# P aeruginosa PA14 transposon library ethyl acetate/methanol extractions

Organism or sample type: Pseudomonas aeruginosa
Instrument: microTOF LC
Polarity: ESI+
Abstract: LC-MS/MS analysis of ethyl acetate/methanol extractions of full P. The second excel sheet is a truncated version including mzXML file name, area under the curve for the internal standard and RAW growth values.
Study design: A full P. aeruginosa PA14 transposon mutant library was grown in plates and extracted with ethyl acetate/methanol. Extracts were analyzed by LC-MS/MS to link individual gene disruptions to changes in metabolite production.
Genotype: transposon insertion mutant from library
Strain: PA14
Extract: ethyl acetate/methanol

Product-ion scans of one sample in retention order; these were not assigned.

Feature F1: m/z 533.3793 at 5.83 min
```
81.067;5
83.086;3
84.092;2
85.025;2
93.068;6
95.082;10
96.088;2
97.065;13
98.104;2
101.055;2
107.085;6
109.103;11
111.114;7
119.089;3
129.097;3
135.118;31
136.118;5
139.113;7
153.129;96
154.130;5
157.119;4
163.149;72
164.153;9
171.139;49
179.146;2
181.159;100
182.162;8
189.146;5
198.766;3
199.170;65
200.172;7
217.191;4
260.160;2
271.150;2
305.119;2
307.104;2
```

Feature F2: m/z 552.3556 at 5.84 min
```
79.050;7
97.072;6
111.083;6
153.129;10
171.000;7
171.144;8
181.164;9
187.056;11
189.144;8
196.079;6
199.161;8
211.130;89
212.139;9
213.115;7
221.022;8
239.158;59
246.116;5
283.258;6
286.183;11
291.165;7
299.115;7
301.202;7
305.127;6
326.271;9
333.157;7
337.078;7
357.189;70
363.314;10
379.007;5
385.231;19
386.229;9
409.179;10
409.291;100
410.297;8
535.316;9
550.628;7
```

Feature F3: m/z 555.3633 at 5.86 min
```
162.060;9
169.052;14
172.077;11
187.054;23
199.090;7
211.129;83
212.131;18
239.084;8
239.163;25
240.165;14
247.167;10
256.166;7
258.143;7
263.046;7
270.196;8
272.170;11
283.258;8
286.186;15
289.135;9
295.138;9
311.116;10
340.322;9
354.356;9
357.037;8
357.190;90
358.202;21
359.196;12
385.215;29
386.219;9
391.152;7
409.294;100
410.295;34
419.194;7
537.346;10
540.268;8
553.834;7
```

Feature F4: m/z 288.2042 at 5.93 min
```
118.062;4
130.063;6
146.057;13
147.065;12
156.079;5
158.061;7
159.064;4
160.006;4
167.056;7
171.142;9
172.069;8
173.073;6
174.056;12
175.064;100
176.072;22
186.059;68
187.061;18
188.070;23
189.074;9
200.076;12
202.091;4
203.098;7
214.159;7
215.092;5
232.141;7
253.165;7
259.081;6
286.182;46
```

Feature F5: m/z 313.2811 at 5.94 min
```
146.053;100
175.075;33
177.054;59
186.079;55
188.073;80
199.071;49
200.080;47
213.124;63
224.112;49
229.159;61
272.201;41
296.333;43
```

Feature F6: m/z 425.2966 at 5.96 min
```
142.943;27
159.056;34
172.119;47
201.163;52
231.957;28
257.126;25
287.025;25
289.013;100
290.024;34
301.009;66
305.988;27
307.024;33
308.021;46
319.070;35
330.036;28
332.972;40
365.200;37
386.251;28
```

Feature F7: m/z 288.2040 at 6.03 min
```
116.055;8
118.055;14
132.048;11
146.061;30
147.067;28
157.044;13
158.060;21
159.064;13
160.078;10
162.052;18
172.077;12
175.061;100
176.063;33
177.071;13
184.085;12
186.057;96
187.048;17
188.070;33
189.078;16
197.084;8
198.092;12
202.092;24
204.103;8
217.022;9
226.120;11
240.143;9
286.176;98
```

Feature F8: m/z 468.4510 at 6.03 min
```
85.062;5
123.115;10
173.972;11
188.067;8
198.891;6
205.188;10
260.180;10
309.174;6
311.296;100
312.309;25
328.330;24
329.329;8
354.322;9
368.355;72
369.354;46
465.204;8
```

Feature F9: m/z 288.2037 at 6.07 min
```
79.050;11
143.080;10
146.059;26
147.064;22
156.080;7
158.061;13
159.075;8
160.074;12
168.021;6
170.110;6
172.085;6
174.059;12
175.063;84
176.070;13
182.067;7
184.093;7
186.056;100
187.064;14
188.071;37
198.093;11
199.099;7
201.078;11
202.091;9
203.194;9
207.073;6
281.021;9
286.018;5
286.179;48
```

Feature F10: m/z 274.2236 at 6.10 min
```
144.042;11
146.061;18
147.118;11
159.071;22
160.070;15
161.047;10
173.076;22
175.059;10
186.062;9
189.074;10
190.092;12
204.057;13
230.153;37
231.163;13
243.170;9
245.171;24
258.185;100
259.195;42
260.192;30
272.201;76
```

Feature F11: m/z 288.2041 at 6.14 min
```
93.057;11
94.936;15
146.062;50
147.078;16
158.052;9
159.069;11
160.062;17
162.062;25
172.080;22
174.055;13
175.064;93
176.065;25
186.056;93
187.063;22
188.072;51
189.079;18
190.083;11
198.101;13
200.075;23
203.084;11
204.102;11
213.142;15
214.120;16
255.095;9
286.182;100
```

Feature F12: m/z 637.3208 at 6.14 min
```
70.072;12
99.104;9
111.083;9
123.114;12
147.110;7
161.128;8
163.018;10
214.120;9
227.050;11
239.037;12
273.200;10
283.101;9
288.202;17
291.012;12
337.028;22
338.025;9
377.221;7
393.080;24
395.258;9
409.281;8
413.071;5
427.322;7
469.123;7
525.174;32
526.192;13
542.268;8
581.244;100
582.255;26
594.073;7
634.497;9
```

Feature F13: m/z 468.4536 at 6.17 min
```
84.086;6
95.085;10
123.122;9
127.114;10
201.073;11
231.073;10
301.157;6
311.300;56
312.297;13
328.312;4
329.306;7
353.216;6
368.357;100
369.357;30
385.261;12
394.359;5
396.133;9
413.224;11
427.178;6
```

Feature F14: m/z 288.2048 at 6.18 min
```
118.061;8
130.063;6
144.080;6
146.063;5
147.068;7
157.100;7
158.064;7
159.072;10
160.070;8
172.085;15
174.056;10
175.064;100
176.065;25
184.076;8
186.052;41
187.060;16
188.070;21
202.083;11
203.093;21
206.175;8
214.102;9
224.112;7
240.152;7
286.181;70
```

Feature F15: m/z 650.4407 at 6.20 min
```
89.056;64
251.080;50
255.197;60
265.211;46
286.194;46
296.321;74
298.156;48
326.202;90
333.192;60
349.180;42
403.181;44
421.232;94
581.255;100
604.393;54
614.384;68
639.341;44
647.490;58
```

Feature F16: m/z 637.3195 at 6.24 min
```
83.049;5
120.085;2
141.073;3
147.117;16
159.077;4
161.133;4
163.020;8
199.116;2
221.040;3
227.058;3
239.050;8
260.993;3
303.929;4
314.142;3
337.023;53
338.021;4
351.140;2
356.037;2
387.667;4
393.084;42
394.085;5
395.081;4
411.079;4
413.058;6
413.496;3
469.113;7
507.734;3
525.179;28
526.183;18
581.240;100
581.884;2
582.243;14
583.244;8
606.424;5
606.996;3
632.109;3
```

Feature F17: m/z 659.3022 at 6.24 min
```
147.110;47
233.074;43
235.131;40
301.854;57
309.129;45
323.193;38
357.277;36
387.203;47
393.069;36
495.288;41
527.176;53
582.238;100
628.412;48
```

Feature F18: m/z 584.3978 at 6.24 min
```
89.061;100
133.082;62
172.077;42
182.162;76
196.088;44
199.134;46
239.047;42
239.163;62
242.946;62
249.124;68
296.211;86
299.213;42
314.204;64
320.209;42
328.219;44
341.127;38
385.216;40
411.201;26
413.237;40
414.236;42
437.335;82
438.321;88
439.237;40
485.343;72
496.210;40
539.230;66
549.431;62
563.368;50
566.362;42
567.385;40
581.374;48
582.346;40
```

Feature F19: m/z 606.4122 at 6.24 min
```
80.056;82
89.061;47
144.080;100
147.126;86
166.083;76
177.110;61
216.131;53
242.191;39
267.155;37
286.172;41
302.175;37
307.193;41
333.180;59
377.234;51
400.280;69
479.276;37
495.273;37
498.314;61
499.367;37
603.446;51
604.443;63
```

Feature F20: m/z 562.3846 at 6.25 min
```
83.084;34
93.076;48
101.100;34
144.080;39
153.123;39
163.141;100
177.113;30
181.162;99
183.170;25
199.165;48
256.165;29
276.158;37
283.183;24
320.129;25
352.390;48
495.954;34
523.393;20
542.328;36
554.328;25
558.312;23
560.105;25
560.347;28
```

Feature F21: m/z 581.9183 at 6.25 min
```
143.102;79
166.089;87
177.113;54
225.268;52
240.152;73
292.188;54
296.200;37
298.233;37
311.307;85
313.101;33
316.150;71
322.208;37
325.224;50
331.159;67
355.316;50
367.383;40
378.200;42
385.209;60
395.157;37
404.307;42
421.231;38
437.325;100
438.326;56
469.545;62
565.382;25
566.353;42
570.288;69
```

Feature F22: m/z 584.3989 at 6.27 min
```
71.084;26
102.070;24
144.079;26
155.101;24
166.085;21
177.121;22
187.055;22
203.148;25
210.101;14
239.165;26
240.113;28
286.190;25
293.180;16
300.085;16
301.142;14
307.260;23
309.084;18
368.361;15
369.352;16
379.217;15
385.221;14
386.215;16
394.372;19
404.294;21
411.205;14
412.201;15
413.237;18
419.232;17
437.325;100
439.228;15
468.289;16
524.341;16
525.275;19
546.417;16
565.382;19
573.428;18
```

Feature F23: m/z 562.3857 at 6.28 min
```
100.870;28
109.110;32
123.122;44
136.092;43
163.150;100
164.152;29
177.109;35
181.154;84
183.161;29
189.170;27
199.172;97
200.179;29
209.206;33
227.195;29
238.043;29
263.118;27
286.178;35
305.208;40
331.240;39
333.192;28
341.197;48
419.193;25
479.262;32
493.813;31
521.440;40
551.300;35
559.397;37
560.403;63
```

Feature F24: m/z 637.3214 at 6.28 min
```
125.024;10
133.104;8
141.074;12
147.118;8
163.011;8
203.175;18
239.015;5
251.201;8
288.235;9
337.020;100
338.026;10
351.266;8
370.260;9
376.294;10
393.079;51
397.683;15
413.043;12
469.122;10
471.120;8
525.176;26
526.196;6
581.246;77
582.244;16
583.239;10
594.373;11
603.358;9
635.366;9
```

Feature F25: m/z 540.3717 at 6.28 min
```
84.080;30
105.067;38
177.113;22
225.220;33
246.105;46
260.159;29
264.267;34
270.217;34
276.084;33
280.177;24
282.154;23
286.183;100
289.091;30
296.343;40
298.321;23
331.252;28
333.192;41
337.230;37
338.354;31
379.316;25
455.182;30
481.148;23
483.219;37
```

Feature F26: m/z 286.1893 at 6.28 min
```
145.107;9
147.069;29
170.068;11
172.085;13
174.056;25
175.061;91
184.076;14
186.055;100
187.063;20
188.071;36
198.092;16
201.082;13
216.103;28
242.181;9
254.139;11
258.186;24
270.112;10
272.202;15
273.211;27
284.170;19
```

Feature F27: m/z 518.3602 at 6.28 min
```
175.100;91
220.169;78
243.135;100
258.179;84
303.196;84
332.308;72
368.296;84
377.221;84
515.421;44
```

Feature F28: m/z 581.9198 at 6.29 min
```
89.058;49
102.090;43
144.080;34
166.085;43
202.086;30
239.164;98
266.152;31
278.189;31
286.183;44
296.196;33
300.085;33
310.183;31
326.213;30
329.069;33
364.043;36
366.321;36
368.358;76
369.340;30
377.221;24
385.218;47
385.336;39
387.014;23
425.217;22
437.322;100
438.329;30
439.330;25
441.229;32
459.216;24
500.350;36
513.379;30
542.937;51
552.363;23
555.424;22
```

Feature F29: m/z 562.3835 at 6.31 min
```
124.086;34
127.028;27
133.119;38
153.123;52
156.949;23
159.120;27
163.151;58
164.160;24
171.134;38
177.113;40
181.165;100
187.037;24
199.170;31
200.179;27
205.197;24
288.907;22
294.174;28
307.205;26
377.202;24
454.734;38
481.331;23
504.236;30
523.321;24
536.378;22
559.402;20
559.664;17
```

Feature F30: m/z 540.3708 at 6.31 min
```
140.069;63
149.143;49
197.098;41
219.178;51
221.136;100
243.115;41
258.138;61
269.170;43
275.122;88
286.194;43
288.203;55
301.146;39
324.225;43
353.253;43
439.358;41
450.692;45
537.341;71
```

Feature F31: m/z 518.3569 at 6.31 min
```
190.013;48
192.083;57
207.064;48
247.257;50
260.149;41
261.106;41
263.036;48
294.032;57
297.112;76
313.211;52
432.319;52
462.226;52
479.284;33
515.396;76
516.379;100
```

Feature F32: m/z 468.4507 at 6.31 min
```
84.081;8
85.065;5
116.103;7
123.122;6
137.023;8
216.150;6
241.151;6
245.266;9
260.160;5
287.176;8
311.297;54
312.313;9
326.294;5
328.327;14
343.037;5
368.353;100
369.356;17
369.449;5
412.383;6
466.457;5
```

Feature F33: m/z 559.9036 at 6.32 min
```
83.084;36
119.103;33
125.096;50
133.090;24
144.073;81
153.123;44
163.154;65
177.113;26
181.156;100
182.171;40
186.054;27
191.157;31
199.169;41
207.119;31
210.111;54
211.082;40
227.205;26
243.115;32
254.170;31
259.143;26
270.193;42
277.172;29
278.164;37
286.173;28
297.189;26
301.224;32
326.191;40
390.358;35
487.390;24
507.347;27
518.825;35
543.354;24
558.358;26
```

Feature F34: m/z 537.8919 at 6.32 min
```
83.084;74
155.057;80
177.117;57
191.174;48
253.145;63
260.157;59
286.183;41
329.098;43
333.192;43
411.038;100
515.368;52
520.365;46
525.299;52
```

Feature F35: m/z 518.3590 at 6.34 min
```
81.069;69
174.064;71
175.176;74
179.129;77
185.081;66
258.261;74
261.147;60
284.170;100
288.203;54
289.178;63
419.202;66
457.374;66
515.368;69
516.382;69
```

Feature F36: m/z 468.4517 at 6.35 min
```
85.033;5
102.087;11
123.122;6
151.150;5
219.168;5
224.112;6
267.270;4
270.175;5
311.296;30
312.300;10
328.322;9
340.198;4
368.353;100
369.354;19
394.372;5
412.374;7
415.066;5
```

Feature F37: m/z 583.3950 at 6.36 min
```
156.948;9
166.085;15
169.047;8
198.083;14
211.175;11
221.173;14
234.097;12
239.169;27
255.238;9
270.191;9
286.180;63
288.203;10
298.217;8
302.214;9
310.318;11
311.300;12
327.204;10
328.323;9
329.242;9
368.349;51
369.346;10
381.704;12
385.221;100
386.222;9
389.363;9
413.259;15
431.206;9
437.323;62
438.324;17
469.283;9
483.220;10
504.708;11
505.396;11
547.342;8
563.354;9
581.331;9
```

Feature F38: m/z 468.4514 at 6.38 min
```
83.084;7
84.080;6
102.094;12
145.099;7
217.097;7
232.160;6
267.259;4
311.293;49
312.294;17
313.289;11
328.326;24
329.337;13
368.353;100
369.374;13
370.358;6
394.359;10
465.300;5
```

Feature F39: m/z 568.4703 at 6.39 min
```
83.090;6
102.090;5
103.097;4
123.115;23
167.072;5
182.093;4
267.259;4
270.196;4
273.105;10
275.100;6
288.188;5
294.066;12
295.055;5
301.186;3
311.294;53
312.304;6
314.209;6
315.153;5
321.304;7
326.305;4
328.319;4
329.340;4
337.101;5
340.315;5
363.314;5
368.353;100
369.353;28
370.359;8
394.369;9
417.823;4
436.329;5
438.235;5
451.436;5
550.343;6
565.478;6
566.367;6
```

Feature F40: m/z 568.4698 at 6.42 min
```
75.022;3
81.067;9
84.080;4
94.062;3
102.095;8
117.073;5
121.100;4
123.113;10
172.110;4
174.056;4
188.058;4
267.072;3
268.125;3
270.175;4
273.110;4
294.064;37
295.062;5
302.098;4
304.941;4
311.294;29
312.291;5
314.215;5
328.323;7
360.114;4
368.351;100
369.354;22
404.743;5
411.051;4
451.233;5
468.440;5
495.330;4
520.684;4
552.514;5
565.452;5
566.307;3
568.463;12
```
